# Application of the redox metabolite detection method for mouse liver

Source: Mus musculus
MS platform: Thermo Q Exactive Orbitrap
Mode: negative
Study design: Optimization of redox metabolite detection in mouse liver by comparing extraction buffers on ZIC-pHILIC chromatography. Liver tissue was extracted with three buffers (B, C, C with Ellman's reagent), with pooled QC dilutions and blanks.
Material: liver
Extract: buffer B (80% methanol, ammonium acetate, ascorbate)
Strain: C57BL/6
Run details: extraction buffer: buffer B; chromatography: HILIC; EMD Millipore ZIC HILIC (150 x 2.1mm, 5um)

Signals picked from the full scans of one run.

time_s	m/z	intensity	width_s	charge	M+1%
3	216.854	1.0e5	6	-	-
3	294.831	7.2e4	3	-	-
5	394.966	1.0e5	3	-	-
5	175.025	2.1e4	6	-	-
6	173.118	1.9e4	8	-	-
8	275.169	1.8e4	6	-	-
9	200.942	2.0e4	9	-	-
11	113.097	2.3e4	6	-	-
11	126.092	2.0e4	11	-	-
12	195.051	2.2e4	9	-	-
14	94.984	2.2e4	11	-	-
14	123.020	2.0e4	11	-	-
15	93.019	2.5e4	8	-	-
15	282.911	2.0e4	7	-	-
15	151.051	1.9e4	47	-	-
17	394.966	6.2e4	3	-	-
18	200.942	2.3e4	84	-	-
18	159.030	1.9e4	26	-	-
20	169.087	4.5e4	48	-	-
20	141.056	2.6e4	26	-	-
20	149.061	2.0e4	23	-	-
20	297.918	1.8e4	8	-	-
23	292.192	2.2e4	9	-	-
23	236.979	2.1e4	12	-	-
23	130.096	1.8e4	21	-	-
24	80.012	2.1e4	17	-	-
24	156.943	1.9e4	6	-	-
24	212.075	1.8e4	26	-	-
26	220.936	5.2e4	5	-	-
26	319.899	2.0e4	6	-	-
26	194.877	1.8e4	14	-	-
27	153.992	3.4e4	17	-	-
27	416.843	1.9e4	6	-	-
27	165.997	1.9e4	14	-	-
27	126.020	1.8e4	9	-	-
29	482.349	2.1e4	26	-	-
32	94.030	2.7e4	30	-	-
32	149.061	2.0e4	9	-	-
33	394.966	3.8e4	6	-	-
33	221.155	1.8e4	11	-	-
35	182.932	2.3e4	8	-	-
35	156.943	2.1e4	9	-	-
35	223.077	1.8e4	8	-	-
36	137.061	2.0e4	8	-	-
36	108.046	1.9e4	26	-	-
36	187.061	1.9e4	27	-	-
38	173.118	2.8e4	20	-	-
38	116.035	2.1e4	32	-	-
39	394.966	5.2e4	5	-	-
39	159.103	1.8e4	6	-	-
41	232.925	2.9e4	5	-	-
41	194.940	2.1e4	38	-	-
41	99.926	2.0e4	12	-	-
41	126.020	1.9e4	14	-	-
41	156.942	1.8e4	17	-	-
43	103.999	3.2e4	29	-	-
43	170.082	2.4e4	18	-	-
43	139.051	1.9e4	14	-	-
44	114.056	2.0e4	39	-	-
44	341.196	1.9e4	15	-	-
46	97.030	2.5e4	62	-	-
46	253.145	2.1e4	3	-	-
47	130.051	2.6e4	29	-	-
47	197.958	1.8e4	27	-	-
47	126.056	1.8e4	11	-	-
47	84.991	1.8e4	23	-	-
49	125.024	3.8e4	77	-	-
49	221.118	2.1e4	14	-	-
50	166.958	2.0e4	39	-	-
50	165.997	1.9e4	18	-	-
52	80.012	2.3e4	9	-	-
52	166.015	2.1e4	17	-	-
52	114.020	2.0e4	39	-	-
53	394.966	3.3e4	3	-	-
53	267.144	2.7e4	5	-	-
53	101.981	2.3e4	17	-	-
53	277.217	1.9e4	9	-	-
53	223.077	1.9e4	10	-	-
55	141.056	2.4e4	72	-	-
55	138.911	2.0e4	14	-	-
58	96.978	9.2e4	29	-	-
58	230.986	2.1e4	12	-	-
59	93.019	3.5e4	38	-	-
59	314.887	1.8e4	5	-	-
61	152.035	2.4e4	56	-	-
61	233.191	2.0e4	8	-	-
62	187.061	1.9e4	36	-	-
64	294.904	3.0e4	43	-	-
65	179.056	2.3e4	54	-	-
65	191.129	1.9e4	6	-	-
67	220.887	5.5e4	5	-	-
67	360.889	3.7e4	3	-	-
67	130.993	2.6e4	30	-	-
67	125.097	2.3e4	83	-	-
67	221.155	2.1e4	26	-	-
67	94.978	2.0e4	8	-	-
67	134.895	1.9e4	6	-	-
68	149.061	2.0e4	38	-	-
68	123.045	2.0e4	21	-	-
68	416.842	1.8e4	5	-	-
68	145.087	1.8e4	21	-	-
70	112.052	2.0e4	8	-	-
71	236.105	2.4e4	9	-	-
73	295.228	1.8e4	14	-	-
74	182.931	1.8e4	33	-	-
76	197.155	1.8e4	29	-	-
77	199.134	2.5e4	69	-	-
77	115.004	2.4e4	38	-	-
77	252.074	2.1e4	5	-	-
77	173.118	2.1e4	21	-	-
77	219.940	2.0e4	8	-	-
77	321.174	1.8e4	15	-	-
79	105.989	5.2e4	71	-	-
79	225.150	1.8e4	14	-	-
80	154.943	4.6e4	60	-	-
80	394.965	3.3e4	4	-	-
80	116.934	2.7e4	36	-	-
80	156.941	2.5e4	30	-	-
80	107.934	2.2e4	65	-	-
80	289.891	2.0e4	12	-	-
80	112.999	2.0e4	14	-	-
80	366.845	2.0e4	6	-	-
82	96.977	9.0e4	9	-	-
82	123.020	2.0e4	17	-	-
82	80.012	2.0e4	33	-	-
82	114.020	1.9e4	38	-	-
83	179.056	3.0e4	23	-	-
83	166.051	1.8e4	35	-	-
85	139.976	2.3e4	14	-	-
85	312.914	2.2e4	26	-	-
85	136.975	1.9e4	21	-	-
85	222.915	1.9e4	9	-	-
86	381.375	2.0e4	20	-	-
86	178.934	1.8e4	11	-	-
88	260.929	2.9e4	18	-	-
88	97.030	2.7e4	12	-	-
88	249.171	1.8e4	35	-	-
89	130.087	2.5e4	20	-	-
89	180.034	2.3e4	20	-	-
89	212.075	1.9e4	33	-	-
89	167.038	1.8e4	9	-	-
91	221.082	1.8e4	4	-	-
92	154.015	2.4e4	59	-	-
94	276.932	3.8e4	18	-	-
94	160.950	2.9e4	38	-	-
94	201.077	2.0e4	15	-	-
95	299.044	2.4e4	10	-	-
95	194.940	2.3e4	18	-	-
95	162.093	2.3e4	27	-	-
97	93.019	3.8e4	29	-	-
98	156.943	2.2e4	23	-	-
98	233.191	2.0e4	8	-	-
98	225.150	1.9e4	14	-	-
98	153.056	1.8e4	11	-	-
100	211.134	2.7e4	18	-	-
100	195.906	2.3e4	12	-	-
100	139.077	2.2e4	9	-	-
100	213.150	2.1e4	32	-	-
100	84.991	2.0e4	9	-	-
100	94.977	1.8e4	8	-	-
101	221.182	2.8e4	9	-	-
101	159.103	2.1e4	15	-	-
101	139.976	1.9e4	11	-	-
103	592.867	4.5e4	6	2	61
103	112.999	2.0e4	14	-	-
104	592.365	3.7e4	6	-	-
104	462.256	3.1e4	9	-	-
104	841.509	4.8e4	9	-	-
104	769.508	4.6e4	9	-	-
104	907.537	4.5e4	9	-	-
104	856.515	3.5e4	9	-	-
104	83.061	2.1e4	6	-	-
104	149.061	1.9e4	24	-	-
104	415.754	1.9e4	6	2	76
106	461.249	6.8e4	6	2	57
106	98.398	1.3e5	9	-	-
106	771.524	1.0e5	9	1	56
106	98.396	1.0e5	9	-	-
106	909.554	9.6e4	9	1	61
106	402.746	9.0e4	6	2	36
106	832.515	6.8e4	9	-	-
106	98.509	6.6e4	9	-	-
106	736.524	5.5e4	7	1	42
106	795.523	5.4e4	8	1	66
106	98.507	5.3e4	9	-	-
106	793.507	4.6e4	9	-	-
106	786.536	4.6e4	9	-	-
106	166.041	4.3e4	91	-	-
106	473.310	3.6e4	7	-	-
106	791.492	3.4e4	7	-	-
106	403.753	3.2e4	9	2	59
106	498.930	3.0e4	7	-	-
106	815.536	2.8e4	7	-	-
106	616.465	2.8e4	7	-	-
106	899.570	2.7e4	6	-	-
106	321.211	2.5e4	22	-	-
106	585.436	2.5e4	7	-	-
106	90.061	2.3e4	7	-	-
106	462.758	2.2e4	4	2	92
106	602.447	2.1e4	7	1	57
